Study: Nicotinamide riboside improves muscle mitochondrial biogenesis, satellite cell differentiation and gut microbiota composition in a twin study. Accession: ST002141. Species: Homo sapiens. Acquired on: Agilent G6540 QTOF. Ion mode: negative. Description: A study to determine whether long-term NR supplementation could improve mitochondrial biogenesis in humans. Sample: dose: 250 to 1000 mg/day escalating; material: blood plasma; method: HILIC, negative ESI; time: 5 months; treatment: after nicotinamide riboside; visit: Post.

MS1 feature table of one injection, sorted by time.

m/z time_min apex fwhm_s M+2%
386.990 4.86 9.2e2 10 -
484.997 4.87 9.4e2 11 -
394.987 4.87 8.8e2 6 -
582.996 4.87 8.3e2 7 -
520.995 4.88 9.1e2 15 -
240.991 4.88 8.9e2 10 -
450.995 4.88 8.5e2 18 -
476.992 4.88 8.1e2 13 -
324.992 4.90 9.2e2 14 -
605.003 4.91 9.7e2 5 -
440.998 4.91 9.6e2 15 -
418.986 4.91 8.0e2 4 -
538.998 4.92 8.1e2 7 -
235.008 4.93 1.1e3 4 -
604.991 4.93 8.9e2 6 -
414.998 4.93 8.1e2 19 -
514.995 4.94 1.1e3 13 -
318.985 4.94 1.0e3 15 -
637.007 4.94 9.0e2 10 -
471.000 4.94 8.4e2 11 -
658.999 4.94 8.1e2 35 -
572.993 4.95 1.1e3 13 -
418.993 4.95 9.4e2 19 -
634.999 4.95 9.1e2 13 -
430.997 4.96 7.9e2 13 -
350.991 4.97 1.2e3 34 -
432.992 4.97 1.1e3 8 -
470.991 4.98 9.5e2 6 -
444.989 4.99 8.7e2 6 -
458.995 4.99 8.6e2 9 -
406.999 4.99 8.4e2 5 -
566.998 4.99 8.1e2 21 -
388.998 5.00 1.1e3 9 -
488.994 5.00 8.8e2 14 -
300.995 5.00 8.7e2 4 -
344.989 5.00 8.5e2 3 -
206.103 5.01 1.2e3 2 -
432.996 5.01 1.1e3 23 -
456.994 5.01 1.1e3 24 -
622.997 5.01 1.0e3 17 -
423.003 5.01 1.0e3 4 -
617.007 5.01 1.0e3 4 -
434.991 5.01 9.7e2 9 -
533.004 5.01 9.4e2 7 -
490.993 5.01 9.4e2 21 -
274.995 5.01 9.0e2 16 -
719.006 5.01 8.3e2 20 -
550.999 5.01 8.3e2 6 -
605.004 5.01 8.1e2 11 -
746.999 5.01 8.1e2 9 -
615.000 5.01 8.0e2 23 -
304.987 5.01 7.9e2 12 -
362.989 5.02 1.0e3 13 -
440.990 5.02 9.6e2 5 -
600.991 5.02 9.2e2 6 -
490.998 5.02 9.1e2 21 -
455.002 5.02 8.9e2 12 -
506.993 5.02 8.7e2 20 -
460.993 5.02 8.6e2 13 -
549.003 5.02 8.4e2 17 -
625.004 5.02 8.0e2 20 -
450.996 5.03 1.1e3 30 -
374.990 5.03 1.1e3 32 -
426.992 5.03 1.1e3 14 -
472.998 5.03 1.0e3 23 -
394.983 5.03 9.8e2 10 -
520.911 5.03 9.3e2 14 -
540.994 5.03 9.1e2 29 -
316.950 5.03 8.8e2 5 -
502.997 5.03 8.8e2 16 -
413.000 5.03 8.7e2 5 -
494.987 5.03 8.5e2 6 -
262.993 5.03 8.5e2 20 -
340.997 5.03 8.3e2 14 -
444.983 5.03 8.2e2 2 -
484.995 5.03 8.0e2 10 -
765.004 5.03 8.0e2 32 -
382.999 5.04 1.0e3 17 -
418.999 5.04 9.3e2 6 -
486.996 5.04 8.8e2 20 -
438.992 5.04 8.2e2 28 -
594.995 5.04 8.2e2 13 -
743.008 5.04 8.0e2 18 -
585.003 5.05 8.9e2 9 -
384.937 5.05 8.2e2 15 -
648.999 5.05 8.0e2 20 -
453.000 5.06 8.7e2 6 -
590.997 5.08 8.4e2 14 -
414.998 5.09 8.9e2 17 -
482.993 5.10 9.3e2 31 -
338.990 5.10 8.1e2 9 -
338.996 5.11 8.6e2 12 -
804.999 5.11 7.9e2 12 -
548.992 5.12 9.3e2 8 -
294.988 5.13 1.0e3 4 -
422.999 5.13 9.0e2 11 -
418.992 5.13 8.8e2 6 -
486.995 5.14 8.4e2 7 -
384.997 5.14 8.3e2 2 -
388.992 5.14 8.3e2 9 -
449.002 5.14 7.9e2 8 -
582.998 5.15 8.3e2 12 -
558.998 5.16 9.2e2 12 -
470.991 5.16 9.1e2 15 -
386.993 5.16 8.6e2 6 -
493.001 5.16 8.0e2 4 -
318.994 5.17 1.0e3 7 -
371.000 5.17 8.7e2 4 -
537.004 5.17 8.2e2 7 -
717.007 5.17 8.0e2 12 -
413.002 5.17 8.0e2 3 -
368.987 5.18 1.2e3 10 -
300.993 5.18 1.0e3 6 -
284.997 5.18 9.3e2 7 -
612.994 5.18 8.6e2 11 -
440.993 5.19 9.4e2 6 -
354.986 5.19 9.1e2 5 -
429.000 5.19 8.9e2 6 -
134.865 5.19 8.1e2 10 -
336.993 5.20 1.1e3 16 -
505.000 5.20 9.8e2 25 -
600.989 5.20 9.3e2 6 -
580.997 5.20 8.9e2 17 -
456.999 5.20 8.7e2 14 -
588.996 5.20 8.4e2 20 -
259.000 5.21 1.2e3 34 -
306.998 5.21 9.8e2 9 -
444.989 5.21 8.0e2 12 -
400.995 5.22 1.1e3 5 -
518.996 5.22 1.1e3 20 -
368.992 5.22 1.0e3 10 -
426.984 5.22 1.0e3 11 -
480.995 5.22 9.5e2 14 -
669.009 5.22 8.5e2 3 -
378.997 5.22 8.5e2 12 -
304.990 5.22 8.4e2 5 -
428.994 5.22 8.3e2 16 -
540.995 5.23 1.2e3 10 -
356.995 5.23 1.1e3 19 -
338.996 5.23 1.1e3 6 -
228.991 5.23 9.7e2 21 -
224.998 5.23 9.6e2 13 -
566.995 5.23 8.7e2 5 -
498.998 5.23 8.5e2 48 -
398.995 5.23 8.3e2 11 -
316.996 5.23 8.3e2 9 -
697.005 5.23 8.1e2 9 -
579.005 5.23 7.9e2 20 -
611.000 5.24 9.7e2 24 -
733.001 5.24 9.5e2 12 -
484.993 5.24 9.5e2 10 -
534.998 5.24 9.3e2 26 -
487.004 5.24 8.6e2 6 -
584.991 5.24 8.2e2 8 -
606.997 5.24 8.2e2 15 -
551.002 5.24 8.1e2 4 -
488.991 5.24 7.9e2 12 -
176.998 5.25 1.1e3 15 -
334.990 5.25 9.7e2 16 -
442.994 5.25 9.5e2 13 -
555.005 5.25 9.1e2 12 -
252.992 5.25 9.0e2 7 -
282.991 5.25 8.6e2 2 -
538.997 5.25 8.5e2 10 -
348.994 5.25 8.4e2 12 -
502.998 5.25 8.3e2 9 -
693.009 5.25 8.0e2 6 -
384.994 5.26 1.2e3 28 -
230.988 5.26 1.1e3 27 -
494.990 5.26 9.9e2 7 -
438.997 5.26 9.6e2 30 -
254.991 5.26 9.0e2 11 -
513.001 5.26 8.9e2 15 -
430.997 5.26 8.4e2 3 -
382.992 5.26 8.3e2 3 -
490.994 5.27 1.2e3 25 -
547.005 5.27 1.0e3 9 -
448.987 5.27 9.1e2 4 -
436.992 5.27 9.0e2 35 -
420.997 5.27 8.9e2 29 -
456.993 5.27 8.4e2 13 -
735.000 5.27 8.0e2 21 -
627.000 5.28 1.1e3 24 -
458.993 5.28 1.0e3 23 -
619.002 5.28 9.2e2 36 -
532.991 5.28 9.0e2 7 -
582.995 5.28 8.9e2 10 -
715.003 5.28 8.8e2 19 -
565.007 5.28 8.4e2 8 -
677.003 5.28 8.4e2 17 -
630.999 5.28 8.1e2 19 -
380.991 5.28 7.9e2 17 -
500.997 5.29 9.2e2 30 -
517.000 5.29 8.5e2 12 -
154.974 5.29 8.2e2 14 -
719.007 5.29 7.9e2 13 -
288.994 5.31 1.3e3 7 -
624.992 5.31 1.1e3 12 -
489.000 5.31 9.6e2 10 -
212.993 5.31 9.2e2 7 -
652.996 5.31 8.5e2 26 -
295.054 5.31 8.5e2 12 -
396.994 5.32 1.1e3 21 -
523.001 5.32 1.1e3 9 -
444.987 5.32 1.0e3 14 -
554.999 5.32 9.6e2 48 -
577.000 5.32 9.6e2 12 -
453.000 5.32 9.5e2 10 -
604.996 5.32 9.2e2 17 -
318.984 5.32 9.1e2 7 -
181.061 5.32 8.8e2 13 -
302.992 5.32 8.4e2 12 -
332.996 5.32 8.2e2 33 -
306.993 5.32 8.0e2 4 -
534.990 5.32 8.0e2 11 -
464.997 5.33 1.2e3 44 -
274.994 5.33 1.1e3 15 -
320.999 5.33 1.0e3 6 -
434.996 5.33 9.8e2 18 -
285.000 5.33 9.2e2 4 -
521.001 5.33 9.0e2 6 -
424.996 5.33 8.9e2 5 -
290.996 5.33 8.8e2 5 -
511.002 5.33 8.7e2 15 -
515.001 5.33 8.4e2 4 -
694.985 5.33 8.1e2 8 -
506.994 5.33 8.0e2 10 -
131.035 5.34 1.2e3 12 -
614.999 5.34 1.1e3 21 -
430.995 5.34 8.6e2 9 -
250.994 5.34 8.6e2 19 -
520.993 5.34 8.3e2 12 -
646.999 5.34 8.1e2 23 -
597.003 5.34 8.1e2 10 -
304.987 5.35 1.0e3 8 -
698.999 5.35 9.9e2 35 -
240.988 5.35 8.3e2 6 -
218.034 5.35 8.2e2 13 -
118.993 5.36 1.1e3 23 -
300.993 5.36 1.1e3 17 -
418.996 5.36 1.0e3 17 -
613.001 5.36 8.5e2 33 -
296.999 5.36 8.2e2 10 -
408.994 5.37 1.2e3 42 -
473.000 5.37 1.0e3 7 -
394.989 5.37 9.4e2 6 -
339.004 5.37 9.1e2 9 -
670.995 5.37 8.3e2 8 -
584.999 5.38 9.8e2 16 -
594.989 5.38 9.7e2 20 -
242.052 5.38 9.5e2 12 -
564.994 5.38 9.1e2 5 -
851.005 5.38 8.3e2 19 -
620.999 5.38 8.2e2 32 -
651.004 5.38 8.0e2 17 -
348.995 5.39 9.6e2 6 -
336.995 5.39 9.1e2 31 -
530.990 5.39 8.8e2 15 -
550.994 5.39 8.3e2 9 -
61.989 5.40 1.3e3 5 -
368.996 5.40 1.2e3 13 -
343.046 5.40 1.1e3 15 -
602.995 5.40 9.3e2 44 -
572.997 5.40 9.2e2 21 -
561.002 5.40 8.5e2 14 -
694.994 5.41 1.1e3 3 -
423.000 5.41 1.0e3 15 -
476.992 5.41 8.4e2 28 -
586.998 5.41 8.2e2 6 -
562.991 5.41 8.1e2 9 -
661.000 5.41 8.0e2 19 -
149.046 5.42 9.6e2 5 -
382.998 5.42 9.4e2 19 -
448.996 5.42 8.7e2 11 -
737.000 5.42 8.5e2 24 -
524.996 5.42 8.2e2 23 -
590.994 5.42 8.1e2 20 -
542.998 5.42 7.9e2 11 -
275.058 5.43 1.2e3 6 -
400.997 5.43 1.1e3 18 -
547.003 5.43 1.1e3 9 -
322.997 5.43 1.1e3 10 -
192.990 5.43 1.0e3 20 -
452.995 5.43 9.9e2 26 -
470.995 5.43 9.3e2 15 -
644.994 5.43 9.3e2 15 -
601.002 5.43 9.2e2 7 -
637.001 5.43 9.1e2 35 -
354.991 5.43 8.8e2 11 -
488.994 5.43 8.5e2 15 -
312.991 5.43 8.2e2 6 -
472.993 5.43 8.1e2 7 -
649.000 5.43 8.1e2 13 -
552.993 5.44 1.1e3 11 -
306.998 5.44 1.0e3 13 -
252.995 5.44 9.1e2 3 -
508.986 5.44 9.1e2 5 -
679.008 5.44 8.5e2 4 -
414.998 5.44 8.3e2 23 -
307.083 5.45 1.1e3 11 -
386.993 5.45 1.1e3 24 -
817.004 5.45 8.6e2 20 -
286.994 5.45 8.6e2 31 -
316.948 5.45 8.1e2 13 -
1033.991 5.46 1.1e3 43 -
725.001 5.46 8.6e2 24 -
557.001 5.46 8.6e2 6 -
426.988 5.46 8.2e2 13 -
562.997 5.47 8.2e2 31 -
336.989 5.47 7.9e2 8 -
583.001 5.48 9.6e2 13 -
360.995 5.48 9.1e2 20 -
240.991 5.48 8.8e2 5 -
318.988 5.48 8.5e2 4 -
338.994 5.51 1.2e3 9 -
259.983 5.51 1.2e3 3 -
598.997 5.51 8.9e2 12 -
538.998 5.54 8.1e2 23 -
472.999 5.56 9.6e2 8 -
300.993 5.60 8.8e2 23 -
452.999 5.60 8.3e2 2 -
268.987 5.61 1.2e3 39 -
180.988 5.61 9.9e2 6 -
309.000 5.62 9.6e2 6 -
322.994 5.62 8.5e2 10 -
384.934 5.63 1.0e3 4 -
458.990 5.63 8.5e2 6 -
316.989 5.65 9.1e2 12 -
693.003 5.66 9.4e2 6 -
486.995 5.67 1.0e3 15 -
761.002 5.67 8.5e2 38 -
336.989 5.68 1.0e3 5 -
485.000 5.68 8.7e2 23 -
570.997 5.68 8.2e2 18 -
394.983 5.69 1.1e3 18 -
296.997 5.69 1.1e3 29 -
418.992 5.69 9.3e2 19 -
476.986 5.69 9.1e2 7 -
372.998 5.69 8.2e2 10 -
694.999 5.69 8.0e2 23 -
256.985 5.71 9.7e2 6 -
436.989 5.71 9.0e2 4 -
637.005 5.71 8.7e2 18 -
376.990 5.72 1.0e3 13 -
500.993 5.72 9.5e2 23 -
432.997 5.72 9.1e2 27 -
460.999 5.72 8.4e2 23 -
628.999 5.72 8.2e2 18 -
366.990 5.72 8.2e2 6 -
354.990 5.72 8.1e2 6 -
382.997 5.72 7.9e2 18 -
366.999 5.73 8.8e2 7 -
566.998 5.73 8.7e2 31 -
306.997 5.73 8.6e2 17 -
683.006 5.73 8.6e2 7 -
228.992 5.73 8.5e2 28 -
502.997 5.73 8.3e2 21 -
479.002 5.73 8.3e2 6 -
550.995 5.74 1.1e3 25 -
440.991 5.74 1.1e3 6 -
516.996 5.74 9.7e2 6 -
534.993 5.74 8.2e2 7 -
507.003 5.75 8.0e2 4 -
500.997 5.76 9.3e2 41 -
556.993 5.76 8.7e2 24 -
332.999 5.78 1.0e3 4 -
596.999 5.78 1.0e3 31 -
612.995 5.78 8.7e2 7 -
242.988 5.78 8.6e2 15 -
454.991 5.78 8.2e2 4 -
470.999 5.79 1.2e3 10 -
344.984 5.79 1.1e3 16 -
532.998 5.79 9.7e2 23 -
540.998 5.79 9.5e2 25 -
617.001 5.79 8.8e2 48 -
416.998 5.79 8.8e2 34 -
498.997 5.79 8.8e2 16 -
394.990 5.79 8.7e2 20 -
442.994 5.79 8.5e2 28 -
386.994 5.79 8.4e2 9 -
288.994 5.79 8.3e2 7 -
619.001 5.79 8.2e2 15 -
292.989 5.79 7.9e2 13 -
472.996 5.80 1.1e3 19 -
440.997 5.80 1.0e3 25 -
537.002 5.80 1.0e3 20 -
584.995 5.80 9.2e2 11 -
447.003 5.80 8.9e2 11 -
590.993 5.80 8.5e2 26 -
474.995 5.80 8.1e2 8 -
505.005 5.81 1.0e3 14 -
436.995 5.81 8.8e2 8 -
524.993 5.81 8.5e2 10 -
496.998 5.81 8.2e2 13 -
520.998 5.81 8.0e2 18 -
624.999 5.82 1.0e3 5 -
468.995 5.82 9.9e2 49 -
448.997 5.82 9.8e2 13 -
530.993 5.82 8.4e2 10 -
653.001 5.82 8.1e2 22 -
